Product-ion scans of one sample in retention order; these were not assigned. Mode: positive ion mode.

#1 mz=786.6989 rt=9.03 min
786.7032 100
184.0728 24
88.1141 6
601.5074 6
601.5341 5
769.6437 4
726.5905 3
601.4882 3
207.9957 3
185.0739 2
137.1289 2
704.6243 2
699.4598 2
522.3462 1

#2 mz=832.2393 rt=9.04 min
832.2412 100
355.0684 22
691.6554 10
281.0516 7
503.1065 4
429.0914 3
221.0838 3
341.0219 3
415.0352 2
577.1228 2
745.4877 1
815.7347 1
266.9982 1
647.5992 1

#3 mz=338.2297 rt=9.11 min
59.0623 100
60.0829 25
60.0660 18
321.3174 11
303.3083 10
256.2676 9
149.0258 8
237.1237 7
255.1199 7
321.2606 7
279.1485 7
135.1139 6
88.1126 5
321.2189 5

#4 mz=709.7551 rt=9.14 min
551.5022 100
88.1120 13
674.6301 13
594.5606 12
59.0632 10
632.6435 8
660.6293 7
692.6556 7
691.6753 7
594.5294 6
611.5237 6
265.2788 5
649.4979 5
692.7165 5

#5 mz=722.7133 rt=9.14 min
722.7133 100
607.5613 23
705.4874 14
59.0625 7
705.6763 5
88.1123 5
705.5547 3
291.2319 2
687.6390 2
655.6301 2
581.5480 2
635.6357 2
537.4963 2
704.6854 2

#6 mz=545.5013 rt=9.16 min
545.5038 100
123.1160 4
508.9597 3
472.4132 2
509.4464 2
267.1206 1
509.4733 1
154.1226 1
527.5377 1
527.4914 1
529.3785 1
504.2340 1
227.0875 1
543.7737 1

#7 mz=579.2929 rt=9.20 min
301.1411 100
579.2889 17

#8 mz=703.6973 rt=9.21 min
703.6931 100
184.0725 15
668.6453 4
605.5353 2
255.2064 2
640.6436 1
685.5724 1
685.7062 1
343.2516 1
685.6656 1
617.6438 1
605.5585 1

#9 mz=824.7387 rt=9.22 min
824.7334 100
551.4784 45
565.4798 17
537.4765 14
579.4901 7
807.7155 4
681.6181 4
523.4661 3
778.5936 3
680.6286 3
764.6017 3
764.5593 3
639.5424 2
439.3031 2

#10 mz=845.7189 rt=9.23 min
845.7172 100
517.4705 17
589.4814 16
681.6262 9
563.4637 5
577.5179 4
549.4858 4
591.4911 4
617.5134 2
785.5731 2
660.5827 1
758.5906 1
785.7123 1
660.6091 1

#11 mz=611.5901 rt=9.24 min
593.5830 100
369.3362 43
313.2743 23
341.3043 16
594.5854 16
496.4478 10
285.2376 3
594.5593 3
397.3741 2
576.5842 2
576.6249 2

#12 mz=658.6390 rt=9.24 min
640.6282 100
658.6469 76
360.3519 17

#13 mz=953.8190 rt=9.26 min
640.6259 100
675.6646 35
279.1594 28
205.0872 8
360.3524 7
149.0222 6
658.6383 4
846.5383 2
876.5811 2

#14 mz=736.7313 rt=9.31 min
736.7261 100
701.5749 31
431.2816 11
179.0004 6
59.0625 6
719.5827 5
683.5651 5
551.5049 5
678.6744 3
184.0728 2
719.6983 2
660.6673 2
637.6662 2
433.2697 1

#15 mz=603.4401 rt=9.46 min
603.4405 100
197.0806 22
265.2509 4
585.4368 3
237.1096 3
571.4021 2
135.1184 2
575.4406 2
585.4160 2
571.4373 2
123.1192 2
161.1335 2
231.0988 1
149.1301 1

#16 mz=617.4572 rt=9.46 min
617.4568 100
197.0802 18
599.6221 8
599.6514 3
147.1221 2
557.1649 2
409.3871 2

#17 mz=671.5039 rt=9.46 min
573.4865 100
551.5038 65
197.0796 19
532.4934 13
393.2965 5
415.2257 5
669.3162 4
532.9854 4
639.4777 3
533.0168 3
433.2286 3
120.9640 3
521.3589 2

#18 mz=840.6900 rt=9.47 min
840.6799 100
655.5622 47
551.5061 8
763.5190 4
775.5543 3
549.4808 3
823.7282 3
567.4812 3
654.5508 2
566.4861 2
805.7271 2
197.0764 2
775.5167 2
553.5147 1

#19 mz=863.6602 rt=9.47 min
863.6658 100
590.4825 15
846.7308 14
69.0461 8
592.5061 7
589.4856 7
564.4643 6
550.4936 5
578.5297 4
549.4828 4
563.4780 3
577.5264 2
578.5047 2
678.5544 2

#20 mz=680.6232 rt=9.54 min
680.6215 100
663.4541 89
607.3906 25
565.5251 23
551.3296 19
495.2667 14
423.3834 6
663.6666 4
439.2001 3

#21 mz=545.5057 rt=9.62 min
545.5012 100
123.1171 4
508.9572 3
509.4579 1
267.1749 1
413.2736 1
543.7805 1

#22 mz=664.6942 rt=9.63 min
549.4884 100
664.6977 85
646.6873 18
647.6681 13
608.3946 12
629.5400 9
552.3377 9
268.3015 7
496.2646 7
296.3291 5
647.4521 4
440.2080 4
495.2622 3
396.4183 3

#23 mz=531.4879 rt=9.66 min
531.4886 100
123.1167 4
494.9460 4
495.4464 2
529.8085 1

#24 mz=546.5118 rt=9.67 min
546.5121 100
123.1163 4
529.3667 3
544.7739 2
291.2313 1
510.4636 1
509.9636 1
81.0723 1
529.3931 1
403.2267 1

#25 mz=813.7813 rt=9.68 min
813.7771 100
628.5349 9
184.0721 7
796.6354 2
795.6764 2
740.6909 2
629.5522 2
207.9961 1
197.0793 1
627.5446 1
341.3083 1
753.4570 1
722.6680 1
778.6935 1

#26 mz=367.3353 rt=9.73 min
88.1128 100
89.1159 34
367.3378 11
322.3090 3

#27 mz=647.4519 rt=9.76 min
647.4553 100
549.4867 5
441.2870 4
475.4121 3
601.5541 2
461.3911 2
347.1826 1
645.3936 1
489.4212 1
629.5843 1
615.5963 1
446.4128 1
491.4120 1
385.2217 1

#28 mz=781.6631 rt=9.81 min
746.6243 100
708.6637 19
743.4633 15
476.3290 14
764.6541 13
475.3268 10
223.0425 8
728.6091 7
642.6163 6
59.0625 6
524.5377 6
510.4566 6
522.4615 6
721.4677 5

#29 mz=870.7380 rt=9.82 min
870.7410 100
551.5026 18
425.3246 7
441.3214 4
685.6077 4
523.4700 2
669.5892 2
397.3315 1
537.4840 1
853.7258 1
812.6649 1
395.3159 1
579.5330 1
698.5793 1

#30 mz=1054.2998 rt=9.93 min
1054.2994 100
355.0698 12
429.0868 6
281.0491 5
503.1056 5
221.0831 3
184.0720 2
341.0176 2
577.1175 1
415.0341 1
1037.2782 1
295.1025 1
207.0308 1
1037.2456 1

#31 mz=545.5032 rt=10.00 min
545.5041 100
123.1167 4
508.9597 3
509.4642 2
543.7745 1

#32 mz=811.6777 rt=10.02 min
811.6783 100
184.0718 4
738.7172 4
626.5188 2
627.5391 2
760.5840 1
59.0618 1
672.6683 1
724.5182 1
207.9965 1
551.5060 1
751.5174 1
709.3633 1
721.5994 1

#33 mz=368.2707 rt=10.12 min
88.1125 100
368.2664 58
89.1154 47
90.1198 7
323.3106 5
199.9663 4

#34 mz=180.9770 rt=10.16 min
98.9761 100
180.9787 60
139.9992 45
121.1214 34
61.0690 30
139.9712 19
117.0526 18
54.9888 15
62.9365 15
121.0260 14
121.9691 13
98.8949 10
97.9609 10
163.9768 10

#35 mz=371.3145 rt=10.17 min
129.0530 100
268.9763 73
371.3188 65
111.0440 34
166.9517 26
241.1782 23
59.0625 18
259.1887 18
101.0605 17
88.1137 14
355.2243 13
284.1745 12
83.0527 12
267.0065 11

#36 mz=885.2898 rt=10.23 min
885.2894 100
612.5637 59
850.7946 55
611.5598 41
552.5065 37
626.5449 35
580.8312 34
868.8049 28
551.5021 28
581.8325 23
625.5446 21
538.5247 20
612.8822 19
537.5268 15

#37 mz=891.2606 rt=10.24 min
891.2542 100
797.7892 44
873.8430 17
872.8356 6
634.5428 5
856.7900 5
873.7904 4
888.9229 4
856.8341 4
559.5196 4
831.3589 3
873.8835 3
874.8508 3
856.7316 3

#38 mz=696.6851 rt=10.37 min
696.6877 100
423.4207 79
581.5425 65
577.5920 50
579.5379 10
395.3869 10
381.3724 10
367.3535 9
679.6526 5
353.3329 5
679.6838 3
599.4866 3
257.2505 3
409.3962 3

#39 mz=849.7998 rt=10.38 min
576.5070 100
578.5231 57
550.4919 54
575.5040 46
552.5082 31
549.4891 30
577.5181 27
551.5059 18
604.5349 10
832.7496 5
548.4762 4
603.5309 3

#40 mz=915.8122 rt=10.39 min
611.8778 100
612.8837 89
613.8901 60
610.8729 41
614.8956 14
913.4061 5
915.8132 4
609.8677 4

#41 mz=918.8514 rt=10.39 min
613.8903 100
614.8940 67
612.8875 18
615.9034 17
916.4105 3

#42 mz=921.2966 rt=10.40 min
921.3062 100
615.8987 25
616.9016 22
614.8961 16
613.8923 5
612.8832 1
632.8516 1
633.8602 1
617.9024 1
611.8783 1
918.3579 1

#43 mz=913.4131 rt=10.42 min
609.8661 100
610.8718 88
608.8593 86
611.8781 68
612.8845 43
613.8905 19
607.8546 9
910.3990 3
614.8948 3

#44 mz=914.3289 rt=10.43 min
914.3257 100
610.8723 61
609.8657 56
611.8780 53
612.8844 36
613.8911 17
608.8593 8
614.8943 3
911.4043 2

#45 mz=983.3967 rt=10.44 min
983.3958 100
923.3060 14
88.1145 7
925.3079 5
924.2864 4
923.3547 3
924.3381 3
965.9949 2
966.7869 2
925.3355 2
655.6206 1
637.5380 1
923.5561 1
612.8926 1

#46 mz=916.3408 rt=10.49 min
916.3392 100
611.8790 51
612.8859 50
613.8918 24
610.8739 7
614.8925 3

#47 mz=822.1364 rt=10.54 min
549.4839 100
551.5058 57
549.5159 23
786.8451 20
787.6765 17
681.5580 17
735.5859 16
577.5410 16
786.7877 15
805.7749 14
748.6992 14
548.5178 12
772.7740 12
535.4861 10

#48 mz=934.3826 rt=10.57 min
934.3776 100
629.9160 33
613.8896 21
102.1276 10
917.7834 10
916.9032 7
857.7153 5
630.9258 4
827.6595 4
628.9188 4
899.7767 3
587.5387 3
797.7882 3
651.5120 2

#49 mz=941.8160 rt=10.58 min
856.7443 100
881.7559 50
883.7645 31
642.5520 14
59.0629 10
924.8126 10
604.5394 6
923.8937 5
641.5453 4
897.7567 3
654.5603 3
855.7360 3
859.7384 3
924.8530 2

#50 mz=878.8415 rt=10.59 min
579.5261 100
578.5231 90
605.5444 64
604.5388 48
577.5162 48
576.5075 18
603.5337 15
581.5408 10
606.5518 10
607.5576 10
580.5375 9
861.7807 9
575.5023 4
552.5102 3

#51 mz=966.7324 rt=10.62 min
881.7620 100
908.7800 51
949.8197 10
884.7819 8
881.8071 8
949.8879 6
551.4984 5
906.4698 5
922.7772 4
617.5424 4
579.5412 3
667.5490 3
922.7375 3

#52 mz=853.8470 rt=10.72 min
580.5368 100
552.5059 76
579.5336 67
551.5027 52
780.7592 5
566.5212 4
851.0888 3
608.5671 2
239.2359 2

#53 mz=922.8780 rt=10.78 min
922.8698 100
88.1131 8
579.5323 1
577.5160 1
605.5508 1
665.5594 1
59.0620 1
551.5070 1
905.8033 1
651.5443 1
580.5380 1
887.7257 1
905.9044 1
613.8838 1

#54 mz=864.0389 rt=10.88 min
590.5553 100
564.5419 86
589.5527 38
563.5374 35
846.8015 25
578.5214 17
577.5189 10
591.5709 4
604.5359 3
847.7830 3
579.5270 3
603.5376 3
565.5546 2
606.5502 2

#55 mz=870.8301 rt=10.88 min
870.8361 100
582.5445 35
581.5408 27
583.5462 22
580.5362 10
601.5189 5
579.5345 4
797.7930 1

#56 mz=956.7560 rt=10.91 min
871.7693 100
655.5619 43
939.8368 22
607.5648 17
683.5974 13
657.5758 7
605.5491 6
874.7837 5
579.5366 5
912.7722 5
315.2674 3
872.7714 3
627.5307 3
601.5092 2

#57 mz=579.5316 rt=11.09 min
301.1415 100
579.5359 32

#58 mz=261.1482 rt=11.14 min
98.9765 100
160.0061 55
99.9782 53
140.0084 48
141.0051 43
201.0647 34
201.0497 27
158.9924 24
142.0848 23
177.0772 19
54.9882 14
219.9432 14
160.0343 12
132.1380 6

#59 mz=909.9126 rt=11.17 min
608.5682 100
636.6010 64
607.5627 50
580.5352 40
635.5923 29
579.5330 21
552.5052 10
664.6320 8
836.8138 8
650.6144 7
551.4991 6
524.4764 3

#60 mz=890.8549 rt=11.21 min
890.8617 100
617.5875 35
591.5645 34
589.5607 16
593.5892 13
619.6016 12
873.8689 11
603.5443 7
563.5416 7
565.5700 6
631.5714 6
873.8251 5
855.8728 4
575.5024 4

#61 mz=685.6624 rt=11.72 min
685.6590 100
587.4977 5
391.2886 4
649.1175 3
565.5248 3
123.1176 2
649.6139 2
279.1586 1
683.4671 1
149.0223 1
468.4238 1
429.1882 1
587.5487 1
467.4123 1

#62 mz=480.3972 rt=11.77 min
480.3954 100
88.1120 84
89.1160 30
167.9925 14
462.2534 8
463.3783 3
90.1175 3
372.9700 2

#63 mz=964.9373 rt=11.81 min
964.9275 100
691.6597 44
551.5021 20
663.6288 11
579.5343 9
719.6919 2

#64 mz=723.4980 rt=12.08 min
723.4956 100
625.5159 11
663.4525 11
608.5671 7
687.3942 4
603.5343 4
706.4815 3
607.3964 3
551.3337 2
495.2636 1
663.9008 1

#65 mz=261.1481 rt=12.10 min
98.9755 100
242.9723 55
160.0360 37
201.0592 32
140.0015 28
99.9778 24
158.9963 18
159.0333 18
200.9318 16
140.9719 16
141.0053 13
159.9969 11
142.0342 10
202.0393 10

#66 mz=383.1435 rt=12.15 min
301.1406 100
383.1438 11

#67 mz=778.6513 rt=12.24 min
743.6212 100
778.6558 85
715.4244 33
473.3291 30
693.4445 28
221.0475 19
725.6102 11
761.6343 11
663.6270 7
461.2913 7
742.4475 7
716.4270 4
116.1425 4
579.5299 4

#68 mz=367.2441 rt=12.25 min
88.1127 100
89.1158 34
322.3104 2

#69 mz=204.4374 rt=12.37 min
169.9654 100
186.9917 61
127.9554 59
149.0222 23
169.0847 15
103.9546 13
123.0802 11
187.0955 11
85.9452 6
163.9662 5
151.0753 5
102.9682 4
162.9693 4
95.0847 3

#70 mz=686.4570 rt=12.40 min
391.2828 100
279.1582 32
149.0224 27
686.4474 26
205.0847 8
167.0335 6
649.6130 5
408.3117 4
261.1487 3
113.1334 2
123.1165 2
650.1104 2

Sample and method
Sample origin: Mus musculus
Study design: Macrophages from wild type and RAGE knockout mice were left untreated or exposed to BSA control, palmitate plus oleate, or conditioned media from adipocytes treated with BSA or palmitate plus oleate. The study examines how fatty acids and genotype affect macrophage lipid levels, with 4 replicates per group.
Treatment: BSA (control)
Material: macrophages
Method: QTOF positive mode
Genotype: wild type
Data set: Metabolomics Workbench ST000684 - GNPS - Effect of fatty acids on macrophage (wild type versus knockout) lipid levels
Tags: Metabolomics Workbench, ST000684, MS analysis
